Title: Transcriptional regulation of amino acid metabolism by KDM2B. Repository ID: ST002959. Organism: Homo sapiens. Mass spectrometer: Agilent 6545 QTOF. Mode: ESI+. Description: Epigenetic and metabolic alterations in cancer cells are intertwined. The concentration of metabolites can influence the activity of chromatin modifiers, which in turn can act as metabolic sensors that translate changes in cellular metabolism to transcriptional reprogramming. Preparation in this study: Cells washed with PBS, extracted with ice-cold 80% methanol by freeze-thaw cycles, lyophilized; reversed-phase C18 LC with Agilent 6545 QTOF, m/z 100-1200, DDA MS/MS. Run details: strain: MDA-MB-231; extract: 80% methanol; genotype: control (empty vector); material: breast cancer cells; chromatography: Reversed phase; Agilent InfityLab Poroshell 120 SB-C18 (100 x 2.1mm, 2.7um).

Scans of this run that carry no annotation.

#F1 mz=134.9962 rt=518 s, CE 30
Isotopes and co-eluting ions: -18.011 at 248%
m/z, relative abundance
84.960, 1.00
107.050, 0.33
95.050, 0.15
91.055, 0.11
78.916, 0.08
81.905, 0.07
62.038, 0.06

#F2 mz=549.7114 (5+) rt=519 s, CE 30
m/z, relative abundance
770.407, 1.00
641.360, 0.49
621.355, 0.41
771.399, 0.39
795.461, 0.39
795.947, 0.38
621.693, 0.35
696.398, 0.32
742.414, 0.29
695.891, 0.27
512.318, 0.25
573.340, 0.22
659.048, 0.19
642.365, 0.18

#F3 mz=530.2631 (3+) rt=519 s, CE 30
m/z, relative abundance
136.076, 1.00
235.145, 0.89
267.134, 0.85
177.087, 0.73
627.809, 0.45
263.138, 0.44
665.333, 0.41
628.303, 0.30
166.085, 0.30
636.812, 0.23
560.274, 0.19
287.151, 0.19
236.147, 0.18
666.349, 0.18

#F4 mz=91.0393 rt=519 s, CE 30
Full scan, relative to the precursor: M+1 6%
m/z, relative abundance
72.082, 1.00
59.031, 0.26
77.042, 0.14
73.047, 0.11
70.066, 0.07
65.039, 0.05

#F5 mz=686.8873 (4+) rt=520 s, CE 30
m/z, relative abundance
770.409, 1.00
686.895, 0.98
795.464, 0.87
795.954, 0.73
655.122, 0.47
759.932, 0.45
932.041, 0.41
931.536, 0.41
695.898, 0.39
771.405, 0.39
682.630, 0.35
655.361, 0.35
682.884, 0.34
760.447, 0.31

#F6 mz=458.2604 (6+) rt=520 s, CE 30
m/z, relative abundance
253.167, 1.00
512.321, 0.80
270.191, 0.78
641.359, 0.63
696.398, 0.60
770.409, 0.54
695.892, 0.51
466.269, 0.47
530.638, 0.44
795.463, 0.42
621.354, 0.37
759.950, 0.34
742.416, 0.33
614.348, 0.31

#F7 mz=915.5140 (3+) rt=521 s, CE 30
m/z, relative abundance
915.510, 1.00
873.159, 0.52
873.477, 0.37
910.172, 0.35
872.818, 0.32
910.507, 0.27
909.836, 0.24
873.819, 0.16
917.178, 0.12
253.165, 0.12
910.846, 0.11
867.142, 0.10
1238.671, 0.09
867.487, 0.09

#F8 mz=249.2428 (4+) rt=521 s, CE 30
m/z, relative abundance
140.144, 1.00
464.418, 0.25
358.343, 0.16
576.549, 0.13
302.279, 0.13
141.147, 0.10
465.424, 0.08
577.548, 0.08
358.845, 0.06
603.560, 0.06
302.783, 0.06
70.047, 0.05
490.436, 0.05
351.300, 0.05

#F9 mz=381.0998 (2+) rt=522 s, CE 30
m/z, relative abundance
160.043, 1.00
298.052, 0.24
231.044, 0.19
114.038, 0.17
177.033, 0.17
217.064, 0.13
176.071, 0.11
130.049, 0.10
235.022, 0.08
161.047, 0.05
220.042, 0.05
295.074, 0.04
122.028, 0.04
145.061, 0.04

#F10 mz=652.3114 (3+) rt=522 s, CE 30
m/z, relative abundance
314.136, 1.00
526.271, 0.59
528.234, 0.54
171.113, 0.50
240.134, 0.50
266.126, 0.48
286.124, 0.47
777.886, 0.44
205.064, 0.42
159.058, 0.41
261.153, 0.38
996.494, 0.35
199.109, 0.35
663.325, 0.32

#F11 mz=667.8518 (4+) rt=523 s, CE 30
m/z, relative abundance
235.093, 1.00
966.517, 0.85
967.516, 0.64
217.082, 0.52
694.053, 0.42
232.114, 0.40
507.776, 0.40
1207.676, 0.39
601.316, 0.37
332.109, 0.33
829.431, 0.33
557.305, 0.31
1041.046, 0.31
851.499, 0.30

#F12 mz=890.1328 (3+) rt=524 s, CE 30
m/z, relative abundance
232.111, 1.00
1555.794, 0.95
235.094, 0.69
1556.784, 0.67
530.278, 0.45
1132.630, 0.43
473.255, 0.40
966.517, 0.39
217.082, 0.39
240.134, 0.38
641.363, 0.35
694.036, 0.34
1539.739, 0.34
1783.979, 0.31

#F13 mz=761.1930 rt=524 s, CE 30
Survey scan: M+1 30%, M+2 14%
m/z, relative abundance
298.052, 1.00
231.044, 0.48
177.032, 0.30
235.021, 0.25
130.050, 0.25
176.071, 0.21
217.063, 0.18
295.073, 0.17
527.132, 0.14
297.094, 0.13
160.043, 0.11
145.061, 0.09
473.123, 0.08
122.027, 0.08

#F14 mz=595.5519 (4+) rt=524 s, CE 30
m/z, relative abundance
518.278, 1.00
631.661, 0.76
554.272, 0.71
562.782, 0.70
677.678, 0.68
631.993, 0.66
628.344, 0.61
677.349, 0.59
765.404, 0.57
563.280, 0.51
568.270, 0.48
761.402, 0.46
619.318, 0.45
946.983, 0.45

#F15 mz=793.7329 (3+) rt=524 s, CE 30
m/z, relative abundance
1114.555, 1.00
1115.577, 0.57
562.782, 0.57
518.277, 0.48
554.271, 0.48
554.767, 0.31
956.504, 0.30
1227.670, 0.29
756.419, 0.29
1027.540, 0.28
563.280, 0.27
1228.647, 0.25
761.399, 0.24
619.313, 0.23

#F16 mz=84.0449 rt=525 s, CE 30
m/z, relative abundance
84.045, 1.00
56.051, 0.18
55.055, 0.07
71.953, 0.01

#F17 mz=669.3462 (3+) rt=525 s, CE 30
m/z, relative abundance
226.118, 1.00
1007.595, 0.58
886.351, 0.56
244.129, 0.53
530.197, 0.48
213.088, 0.40
936.540, 0.35
459.333, 0.30
260.195, 0.30
569.261, 0.29
549.270, 0.28
658.298, 0.24
1008.597, 0.24
207.112, 0.23

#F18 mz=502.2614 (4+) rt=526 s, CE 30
m/z, relative abundance
569.261, 1.00
226.118, 0.60
504.300, 0.54
504.805, 0.44
530.197, 0.40
244.129, 0.35
936.567, 0.33
587.423, 0.33
209.091, 0.27
159.076, 0.27
147.112, 0.25
187.071, 0.24
357.174, 0.23

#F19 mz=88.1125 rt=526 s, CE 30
m/z, relative abundance
70.066, 1.00
72.999, 0.10

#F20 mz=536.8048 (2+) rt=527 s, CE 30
m/z, relative abundance
634.354, 1.00
183.149, 0.88
86.097, 0.59
749.378, 0.51
326.173, 0.30
211.145, 0.30
635.351, 0.25
862.468, 0.23
438.231, 0.20
480.265, 0.20
129.102, 0.17
750.385, 0.16
147.113, 0.16
136.076, 0.11

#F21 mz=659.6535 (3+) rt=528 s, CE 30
m/z, relative abundance
1114.552, 1.00
136.076, 0.58
1115.573, 0.55
226.118, 0.54
956.506, 0.44
1027.545, 0.41
814.891, 0.38
209.092, 0.37
756.417, 0.37
750.306, 0.36
885.480, 0.34
800.396, 0.33
765.404, 0.28
733.292, 0.26

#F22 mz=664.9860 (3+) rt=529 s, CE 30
m/z, relative abundance
1130.572, 1.00
1066.573, 0.98
972.501, 0.67
226.118, 0.61
1067.570, 0.60
908.507, 0.59
209.091, 0.54
979.529, 0.50
462.166, 0.50
837.464, 0.44
267.101, 0.40
490.158, 0.38
772.421, 0.38
359.154, 0.36

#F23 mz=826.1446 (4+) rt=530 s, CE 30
m/z, relative abundance
246.076, 1.00
762.420, 0.94
263.101, 0.85
663.357, 0.83
280.129, 0.80
325.187, 0.70
396.225, 0.67
266.126, 0.58
815.384, 0.49
1158.517, 0.48
967.430, 0.46
1089.506, 0.46
1222.580, 0.44
1037.962, 0.42

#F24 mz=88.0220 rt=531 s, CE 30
m/z, relative abundance
70.066, 1.00
72.999, 0.10
69.071, 0.09

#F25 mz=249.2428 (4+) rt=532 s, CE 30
m/z, relative abundance
140.144, 1.00
464.418, 0.26
576.548, 0.18
358.343, 0.17
302.280, 0.15
358.845, 0.12
141.147, 0.10
302.783, 0.07
161.096, 0.06
465.425, 0.06
603.560, 0.06
69.995, 0.06
577.543, 0.06
490.436, 0.06

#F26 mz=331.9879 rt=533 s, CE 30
m/z, relative abundance
58.066, 1.00
140.144, 0.80
98.984, 0.07
141.147, 0.07
169.087, 0.05
57.071, 0.04

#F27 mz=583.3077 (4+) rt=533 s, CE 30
m/z, relative abundance
716.410, 1.00
228.134, 0.35
717.412, 0.34
886.524, 0.30
171.113, 0.18
815.472, 0.16
358.709, 0.14
887.524, 0.13
1014.600, 0.11
299.173, 0.11
1203.540, 0.10
699.388, 0.10
619.346, 0.09
894.966, 0.08

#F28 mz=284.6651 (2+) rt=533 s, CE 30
m/z, relative abundance
120.081, 1.00
287.150, 0.36
72.082, 0.30
421.253, 0.26
304.177, 0.23
166.087, 0.17
121.085, 0.09
422.255, 0.08
58.066, 0.05
140.143, 0.05
288.154, 0.05
375.254, 0.05
404.232, 0.04
245.130, 0.04

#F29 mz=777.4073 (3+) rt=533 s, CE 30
m/z, relative abundance
716.410, 1.00
228.134, 0.46
886.524, 0.37
717.413, 0.35
1014.607, 0.21
299.173, 0.20
815.466, 0.19
313.225, 0.17
171.114, 0.16
887.522, 0.16
960.502, 0.14
996.015, 0.12
1361.812, 0.12
1203.546, 0.11

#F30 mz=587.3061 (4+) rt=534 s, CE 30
m/z, relative abundance
716.410, 1.00
717.417, 0.35
886.526, 0.27
228.134, 0.23
619.362, 0.13
815.473, 0.11
1219.545, 0.11
171.113, 0.11
816.468, 0.10
1106.448, 0.10
358.709, 0.09
887.503, 0.09
246.505, 0.08
1014.609, 0.08

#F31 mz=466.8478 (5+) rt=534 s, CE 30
m/z, relative abundance
716.412, 1.00
717.414, 0.28
228.134, 0.22
886.526, 0.18
358.703, 0.15
815.473, 0.12
175.089, 0.12
894.465, 0.09
391.195, 0.09
619.362, 0.08
718.418, 0.08
887.529, 0.07
792.281, 0.07
195.655, 0.06

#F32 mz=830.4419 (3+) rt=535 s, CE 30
m/z, relative abundance
359.153, 1.00
230.115, 0.68
358.175, 0.48
1104.633, 0.38
213.088, 0.31
262.105, 0.27
1462.759, 0.25
769.431, 0.25
906.474, 0.24
186.124, 0.21
1005.565, 0.21
471.262, 0.20
1105.606, 0.18
341.146, 0.17

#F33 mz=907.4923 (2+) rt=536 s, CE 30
m/z, relative abundance
787.436, 1.00
230.115, 0.55
358.175, 0.47
788.444, 0.38
599.316, 0.24
486.236, 0.24
471.259, 0.16
323.172, 0.15
571.328, 0.14
670.364, 0.13
195.075, 0.12
789.433, 0.11
313.188, 0.10
242.151, 0.10

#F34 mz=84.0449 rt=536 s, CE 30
m/z, relative abundance
84.045, 1.00
56.050, 0.19
55.055, 0.08
71.952, 0.01

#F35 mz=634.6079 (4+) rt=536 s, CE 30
m/z, relative abundance
731.412, 1.00
759.408, 0.71
366.216, 0.48
732.426, 0.46
760.427, 0.40
609.810, 0.39
610.325, 0.37
887.528, 0.36
888.532, 0.34
460.221, 0.33
414.736, 0.32
199.109, 0.31
371.205, 0.31
181.096, 0.30

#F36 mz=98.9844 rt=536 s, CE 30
m/z, relative abundance
98.984, 1.00
83.086, 0.01
55.055, 0.01
70.066, 0.01
71.050, 0.01
53.039, 0.01
80.974, 0.01

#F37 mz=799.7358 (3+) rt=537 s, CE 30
m/z, relative abundance
276.134, 1.00
187.145, 0.89
277.118, 0.84
166.086, 0.79
212.103, 0.60
889.538, 0.42
579.364, 0.39
462.288, 0.38
1002.608, 0.38
703.390, 0.36
431.267, 0.32
890.520, 0.31
294.148, 0.31
675.396, 0.29

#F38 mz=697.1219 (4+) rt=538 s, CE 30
m/z, relative abundance
201.087, 1.00
200.139, 0.51
633.336, 0.22
229.118, 0.14
231.124, 0.14
1203.665, 0.14
786.078, 0.13
949.448, 0.13
1104.600, 0.13
844.426, 0.13
239.152, 0.12
574.801, 0.12
1090.564, 0.12
2471.997, 0.12

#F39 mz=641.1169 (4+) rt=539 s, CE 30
m/z, relative abundance
919.510, 1.00
770.935, 0.98
183.150, 0.73
920.014, 0.71
771.424, 0.60
211.145, 0.60
613.685, 0.55
920.520, 0.47
614.016, 0.36
771.932, 0.36
762.420, 0.34
680.890, 0.28
708.406, 0.26
514.949, 0.25

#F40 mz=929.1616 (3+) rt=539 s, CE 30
m/z, relative abundance
200.139, 1.00
201.087, 0.66
1029.546, 0.51
229.118, 0.49
633.336, 0.34
1203.665, 0.30
231.124, 0.28
844.426, 0.27
237.134, 0.25
619.347, 0.24
715.087, 0.23
448.393, 0.22
301.186, 0.20
286.019, 0.20

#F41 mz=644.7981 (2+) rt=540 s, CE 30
m/z, relative abundance
148.060, 1.00
244.093, 0.95
357.143, 0.74
219.097, 0.58
229.082, 0.54
246.109, 0.47
114.055, 0.38
470.228, 0.36
133.061, 0.26
553.257, 0.23
130.049, 0.23
101.071, 0.20
231.098, 0.20
102.055, 0.18

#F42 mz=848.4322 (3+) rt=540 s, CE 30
m/z, relative abundance
185.128, 1.00
216.135, 0.46
284.197, 0.41
240.134, 0.31
724.390, 0.30
2240.625, 0.25
616.811, 0.24
231.098, 0.23
434.144, 0.23
238.666, 0.22
229.170, 0.21
276.134, 0.21
215.642, 0.20
197.596, 0.20

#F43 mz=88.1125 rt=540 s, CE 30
m/z, relative abundance
70.066, 1.00
72.999, 0.08

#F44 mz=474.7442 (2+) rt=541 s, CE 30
m/z, relative abundance
170.061, 1.00
159.093, 0.82
86.097, 0.50
487.238, 0.43
356.146, 0.39
227.102, 0.37
132.081, 0.34
70.066, 0.33
243.133, 0.23
129.102, 0.23
289.136, 0.17
102.055, 0.14
445.222, 0.14
130.064, 0.12

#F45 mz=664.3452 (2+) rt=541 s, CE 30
m/z, relative abundance
229.118, 1.00
201.122, 0.97
628.379, 0.96
929.471, 0.62
814.445, 0.62
300.158, 0.58
629.379, 0.20
143.117, 0.20
815.429, 0.19
930.481, 0.18
1028.513, 0.17
1099.569, 0.15
407.237, 0.11
215.102, 0.09

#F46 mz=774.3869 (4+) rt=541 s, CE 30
m/z, relative abundance
862.441, 1.00
994.497, 0.91
247.130, 0.73
844.421, 0.67
993.986, 0.65
863.453, 0.56
995.004, 0.53
929.969, 0.43
1028.544, 0.42
951.143, 0.41
930.453, 0.40
950.475, 0.40
901.458, 0.39
913.121, 0.38

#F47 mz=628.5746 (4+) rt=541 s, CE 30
m/z, relative abundance
250.123, 1.00
207.112, 0.67
226.118, 0.40
1017.188, 0.33
326.168, 0.32
2488.752, 0.29
1666.227, 0.29
227.102, 0.27
940.467, 0.27
649.292, 0.26
1379.860, 0.26
244.129, 0.24
316.868, 0.24
589.236, 0.23

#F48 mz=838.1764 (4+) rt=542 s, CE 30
m/z, relative abundance
753.060, 1.00
753.392, 0.71
752.728, 0.70
753.727, 0.34
1094.541, 0.25
250.120, 0.20
1129.102, 0.19
1025.516, 0.17
690.348, 0.17
843.420, 0.16
1002.515, 0.16
530.243, 0.15
512.233, 0.15
684.357, 0.15

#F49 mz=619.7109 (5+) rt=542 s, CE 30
m/z, relative abundance
247.130, 1.00
431.726, 0.81
862.444, 0.73
929.969, 0.61
616.332, 0.61
930.453, 0.61
221.129, 0.60
939.483, 0.59
844.449, 0.55
938.991, 0.55
908.455, 0.54
904.443, 0.54
1028.544, 0.51
863.453, 0.51

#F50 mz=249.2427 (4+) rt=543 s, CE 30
m/z, relative abundance
140.144, 1.00
464.418, 0.27
358.343, 0.17
576.546, 0.16
302.280, 0.13
141.147, 0.10
465.425, 0.07
603.560, 0.07
577.543, 0.07
161.096, 0.07
358.845, 0.07
70.239, 0.06
490.436, 0.05
204.137, 0.04

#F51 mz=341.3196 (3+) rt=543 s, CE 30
m/z, relative abundance
140.144, 1.00
631.541, 0.22
385.849, 0.20
743.665, 0.19
770.693, 0.11
632.551, 0.10
744.666, 0.09
141.147, 0.09
386.346, 0.09
441.909, 0.07
307.153, 0.06
303.615, 0.06
243.134, 0.05
88.077, 0.05

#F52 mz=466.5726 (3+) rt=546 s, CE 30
m/z, relative abundance
591.251, 1.00
592.261, 0.29
129.102, 0.25
186.124, 0.19
704.333, 0.17
581.287, 0.15
349.187, 0.12
134.045, 0.11
448.258, 0.11
235.145, 0.10
519.261, 0.10
331.176, 0.10
136.075, 0.09
263.138, 0.07

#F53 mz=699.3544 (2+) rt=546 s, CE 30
m/z, relative abundance
129.102, 1.00
186.123, 0.61
591.251, 0.55
874.441, 0.50
136.076, 0.48
817.425, 0.46
1002.532, 0.43
891.465, 0.38
583.301, 0.35
235.145, 0.33
574.297, 0.31
704.333, 0.29
789.420, 0.28
875.448, 0.24

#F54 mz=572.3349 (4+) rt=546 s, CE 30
m/z, relative abundance
689.412, 1.00
1031.585, 0.89
665.892, 0.79
715.922, 0.72
458.792, 0.72
226.118, 0.69
665.387, 0.59
636.903, 0.49
716.413, 0.49
1508.532, 0.49
1265.862, 0.48
1350.723, 0.48
656.891, 0.47
1407.441, 0.47

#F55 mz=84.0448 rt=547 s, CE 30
m/z, relative abundance
84.045, 1.00
56.050, 0.20
55.055, 0.12

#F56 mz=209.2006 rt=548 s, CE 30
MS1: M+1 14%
m/z, relative abundance
209.200, 1.00
149.096, 0.04
191.108, 0.03
70.960, 0.03
135.117, 0.02
163.113, 0.02
107.086, 0.02
109.066, 0.02
145.101, 0.02
95.086, 0.02
59.050, 0.01
58.066, 0.01
203.040, 0.01
103.039, 0.01

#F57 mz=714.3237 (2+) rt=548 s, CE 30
m/z, relative abundance
120.081, 1.00
1050.489, 0.60
217.133, 0.58
245.127, 0.39
350.173, 0.35
1078.485, 0.33
1007.453, 0.30
1051.488, 0.29
1094.517, 0.24
979.450, 0.17
936.413, 0.15
177.102, 0.15
253.118, 0.14
1079.480, 0.13

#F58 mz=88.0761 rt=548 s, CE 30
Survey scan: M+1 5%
m/z, relative abundance
88.076, 1.00
70.066, 0.28
72.999, 0.03
69.071, 0.02

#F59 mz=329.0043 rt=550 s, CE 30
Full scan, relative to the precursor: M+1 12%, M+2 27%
m/z, relative abundance
98.984, 1.00
174.993, 0.11

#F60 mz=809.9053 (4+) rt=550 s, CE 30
m/z, relative abundance
993.986, 1.00
994.504, 0.87
1004.535, 0.86
247.130, 0.75
997.838, 0.67
995.004, 0.67
986.486, 0.51
1005.505, 0.46
985.487, 0.45
929.969, 0.45
303.138, 0.43
930.480, 0.42
901.458, 0.39
1156.612, 0.36

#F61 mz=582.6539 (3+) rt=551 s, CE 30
m/z, relative abundance
737.397, 1.00
751.396, 0.97
751.887, 0.80
737.887, 0.63
638.339, 0.48
638.844, 0.42
624.347, 0.39
752.397, 0.31
738.404, 0.30
132.102, 0.29
624.851, 0.28
136.061, 0.25
588.829, 0.23
639.350, 0.19

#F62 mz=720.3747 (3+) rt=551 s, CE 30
m/z, relative abundance
311.121, 1.00
1178.672, 0.54
1179.669, 0.36
1150.664, 0.28
313.151, 0.25
710.393, 0.22
745.917, 0.19
710.894, 0.19
589.832, 0.19
1151.667, 0.17
242.112, 0.17
312.128, 0.15
590.335, 0.14
1180.670, 0.14

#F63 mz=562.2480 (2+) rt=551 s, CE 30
m/z, relative abundance
120.081, 1.00
86.097, 0.97
166.087, 0.91
281.114, 0.56
110.072, 0.33
235.107, 0.28
215.102, 0.25
200.071, 0.18
132.102, 0.17
466.503, 0.16
558.242, 0.15
129.104, 0.14
262.084, 0.13
84.081, 0.13

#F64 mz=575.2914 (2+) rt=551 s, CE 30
m/z, relative abundance
207.112, 1.00
235.107, 0.31
241.030, 0.26
129.102, 0.15
120.081, 0.15
86.097, 0.13
208.117, 0.12
342.129, 0.12
429.160, 0.10
243.145, 0.10
226.118, 0.09
84.081, 0.07
374.242, 0.07
162.092, 0.07

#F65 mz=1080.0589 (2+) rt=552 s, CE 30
m/z, relative abundance
1178.671, 1.00
1150.666, 0.85
1179.670, 0.60
311.122, 0.54
1151.663, 0.51
313.153, 0.31
216.135, 0.21
1462.823, 0.21
1180.663, 0.20
1820.979, 0.20
1822.035, 0.18
1463.814, 0.17
868.456, 0.16
1735.936, 0.15

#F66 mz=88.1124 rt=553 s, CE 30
m/z, relative abundance
70.066, 1.00
72.999, 0.11

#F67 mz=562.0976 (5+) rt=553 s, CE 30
m/z, relative abundance
354.140, 1.00
266.159, 0.87
613.337, 0.85
530.483, 0.83
327.710, 0.66
530.684, 0.65
811.424, 0.63
482.237, 0.63
822.072, 0.61
239.114, 0.60
825.413, 0.60
517.351, 0.59
711.024, 0.58
638.094, 0.56

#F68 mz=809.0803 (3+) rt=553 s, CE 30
m/z, relative abundance
276.134, 1.00
277.119, 0.82
199.181, 0.54
917.562, 0.42
212.103, 0.42
216.096, 0.36
804.476, 0.34
231.111, 0.34
445.283, 0.30
1030.640, 0.29
1561.874, 0.26
918.556, 0.26
459.284, 0.25
313.150, 0.25

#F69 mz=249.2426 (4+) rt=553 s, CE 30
m/z, relative abundance
140.144, 1.00
464.418, 0.26
358.342, 0.19
302.280, 0.13
576.545, 0.12
141.147, 0.09
358.845, 0.08
161.096, 0.08
465.425, 0.07
603.546, 0.06
109.101, 0.06
302.783, 0.06
231.044, 0.06
577.543, 0.06

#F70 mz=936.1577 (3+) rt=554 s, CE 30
m/z, relative abundance
354.139, 1.00
482.235, 0.89
266.163, 0.80
336.129, 0.78
1098.083, 0.71
822.090, 0.70
1098.596, 0.65
529.372, 0.62
1163.125, 0.61
310.114, 0.58
239.114, 0.54
1097.564, 0.53
1163.614, 0.52
821.758, 0.50

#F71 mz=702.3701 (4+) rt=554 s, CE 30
m/z, relative abundance
354.139, 1.00
266.160, 0.95
662.596, 0.84
336.128, 0.78
231.171, 0.74
662.849, 0.72
822.091, 0.72
997.507, 0.70
783.403, 0.70
310.114, 0.67
239.114, 0.67
821.755, 0.66
482.236, 0.64
318.119, 0.63

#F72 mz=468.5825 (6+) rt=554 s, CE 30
m/z, relative abundance
266.159, 1.00
392.202, 0.90
690.030, 0.89
638.339, 0.81
939.974, 0.75
417.732, 0.70
594.315, 0.69
588.301, 0.69
684.358, 0.65
424.228, 0.65
239.114, 0.62
370.278, 0.60
258.882, 0.55
265.108, 0.55

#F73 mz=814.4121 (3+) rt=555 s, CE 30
m/z, relative abundance
276.134, 1.00
277.114, 0.72
216.099, 0.46
917.560, 0.44
1030.643, 0.43
295.141, 0.40
804.476, 0.33
199.181, 0.32
789.433, 0.28
294.143, 0.28
474.321, 0.24
725.408, 0.24
231.111, 0.23
515.826, 0.23

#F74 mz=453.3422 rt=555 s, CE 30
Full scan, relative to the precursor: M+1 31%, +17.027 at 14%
m/z, relative abundance
453.342, 1.00
435.331, 0.50
209.165, 0.17
336.227, 0.15
210.147, 0.15
226.192, 0.09
326.280, 0.07
436.332, 0.07
100.113, 0.05
417.319, 0.02

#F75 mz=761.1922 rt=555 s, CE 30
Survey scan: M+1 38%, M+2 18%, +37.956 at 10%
m/z, relative abundance
298.052, 1.00
231.044, 0.48
177.032, 0.34
130.049, 0.23
235.022, 0.23
176.071, 0.20
295.073, 0.16
527.132, 0.15
217.063, 0.14
160.043, 0.12
297.089, 0.12
145.061, 0.10
473.119, 0.09
352.063, 0.08

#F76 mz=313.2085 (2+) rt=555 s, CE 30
m/z, relative abundance
89.060, 1.00
133.086, 0.67
177.113, 0.21
102.068, 0.21
80.055, 0.17
124.081, 0.13
91.055, 0.12
86.097, 0.11
87.045, 0.08
155.098, 0.07
70.357, 0.06
90.064, 0.05
149.023, 0.04
146.094, 0.04

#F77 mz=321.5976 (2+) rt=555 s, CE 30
m/z, relative abundance
160.043, 1.00
218.058, 0.25
114.038, 0.22
233.059, 0.20
179.049, 0.17
91.055, 0.16
336.100, 0.13
217.064, 0.11
76.022, 0.09
162.021, 0.09
290.097, 0.06
176.071, 0.06
161.047, 0.06
220.042, 0.06

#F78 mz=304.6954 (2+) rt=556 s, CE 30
m/z, relative abundance
89.060, 1.00
133.086, 0.58
80.055, 0.19
102.068, 0.18
177.113, 0.12
73.029, 0.09
169.087, 0.08
124.081, 0.08
87.045, 0.07
88.076, 0.07
111.118, 0.06
146.094, 0.05
134.089, 0.05
132.102, 0.05

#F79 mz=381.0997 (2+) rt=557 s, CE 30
m/z, relative abundance
160.043, 1.00
245.058, 0.28
298.052, 0.18
217.063, 0.17
114.038, 0.14
231.044, 0.14
177.033, 0.12
174.059, 0.12
130.051, 0.09
176.071, 0.08
220.042, 0.06
235.022, 0.06
309.127, 0.06
307.111, 0.06

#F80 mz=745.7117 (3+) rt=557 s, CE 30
m/z, relative abundance
295.131, 1.00
272.088, 0.73
290.099, 0.70
403.141, 0.69
971.002, 0.56
971.518, 0.53
385.137, 0.48
935.996, 0.47
201.087, 0.47
935.480, 0.47
957.011, 0.46
1198.653, 0.43
957.518, 0.41
958.013, 0.37

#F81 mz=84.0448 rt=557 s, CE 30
m/z, relative abundance
84.045, 1.00
56.050, 0.18
55.055, 0.16
70.960, 0.01
56.965, 0.01
71.953, 0.01

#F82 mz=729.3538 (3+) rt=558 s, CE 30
m/z, relative abundance
166.085, 1.00
290.099, 0.70
201.087, 0.38
272.088, 0.36
870.450, 0.33
385.138, 0.31
403.145, 0.31
1345.699, 0.31
270.107, 0.30
516.226, 0.28
900.996, 0.28
1217.608, 0.28
1088.552, 0.25
444.208, 0.24

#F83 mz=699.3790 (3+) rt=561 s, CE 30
m/z, relative abundance
631.314, 1.00
870.963, 0.88
225.125, 0.69
871.471, 0.66
806.923, 0.66
807.402, 0.62
928.007, 0.51
750.385, 0.49
750.872, 0.47
243.134, 0.46
927.500, 0.36
1110.614, 0.31
871.962, 0.29
681.852, 0.27

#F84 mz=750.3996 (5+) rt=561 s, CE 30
m/z, relative abundance
920.010, 1.00
919.512, 0.86
770.937, 0.76
920.522, 0.71
771.424, 0.54
1012.069, 0.47
1012.558, 0.38
613.353, 0.38
1062.099, 0.34
1013.047, 0.29
828.978, 0.24
680.890, 0.23
772.441, 0.23
762.420, 0.22

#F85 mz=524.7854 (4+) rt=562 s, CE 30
m/z, relative abundance
415.209, 1.00
217.118, 0.91
627.690, 0.87
225.122, 0.83
698.865, 0.81
748.905, 0.74
152.055, 0.74
763.399, 0.67
885.951, 0.66
448.898, 0.65
242.187, 0.65
795.527, 0.60
827.080, 0.58
243.134, 0.57

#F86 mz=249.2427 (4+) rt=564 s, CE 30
m/z, relative abundance
140.144, 1.00
464.420, 0.25
69.793, 0.16
302.280, 0.15
576.544, 0.15
358.343, 0.12
161.096, 0.10
465.415, 0.10
141.147, 0.08
490.436, 0.07
358.845, 0.07
577.543, 0.07
603.560, 0.06
204.140, 0.06

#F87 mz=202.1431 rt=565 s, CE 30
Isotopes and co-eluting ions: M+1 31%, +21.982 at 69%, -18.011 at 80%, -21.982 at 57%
m/z, relative abundance
184.133, 1.00
139.111, 0.29
121.102, 0.27
166.123, 0.16
156.139, 0.12
95.086, 0.12
114.055, 0.10
81.071, 0.09
185.119, 0.07
149.096, 0.07
138.128, 0.07
151.077, 0.06
57.071, 0.06
97.065, 0.06

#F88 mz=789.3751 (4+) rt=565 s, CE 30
m/z, relative abundance
1194.613, 1.00
1195.116, 0.76
1195.587, 0.75
1067.537, 0.61
797.082, 0.61
1068.530, 0.40
796.741, 0.38
797.723, 0.36
852.466, 0.34
783.929, 0.33
1186.581, 0.31
917.112, 0.29
765.303, 0.27
262.120, 0.24

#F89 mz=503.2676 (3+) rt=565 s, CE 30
m/z, relative abundance
110.072, 1.00
129.102, 0.52
269.162, 0.47
237.134, 0.37
209.140, 0.14
120.081, 0.13
166.061, 0.10
393.221, 0.10
251.151, 0.09
899.382, 0.09
1030.487, 0.08
931.424, 0.08
138.067, 0.07
220.107, 0.07

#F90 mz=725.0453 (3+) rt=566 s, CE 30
m/z, relative abundance
162.077, 1.00
326.174, 0.71
439.260, 0.56
325.143, 0.52
286.175, 0.38
1178.673, 0.32
211.145, 0.28
1393.524, 0.27
197.128, 0.24
710.395, 0.23
583.820, 0.23
280.578, 0.21
183.149, 0.18
172.394, 0.17

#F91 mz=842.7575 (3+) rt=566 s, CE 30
m/z, relative abundance
1114.556, 1.00
1115.577, 0.60
665.336, 0.53
636.309, 0.46
627.807, 0.44
1027.542, 0.40
1227.664, 0.40
956.505, 0.39
756.423, 0.29
628.288, 0.28
636.818, 0.25
908.446, 0.22
1228.651, 0.21
287.151, 0.19
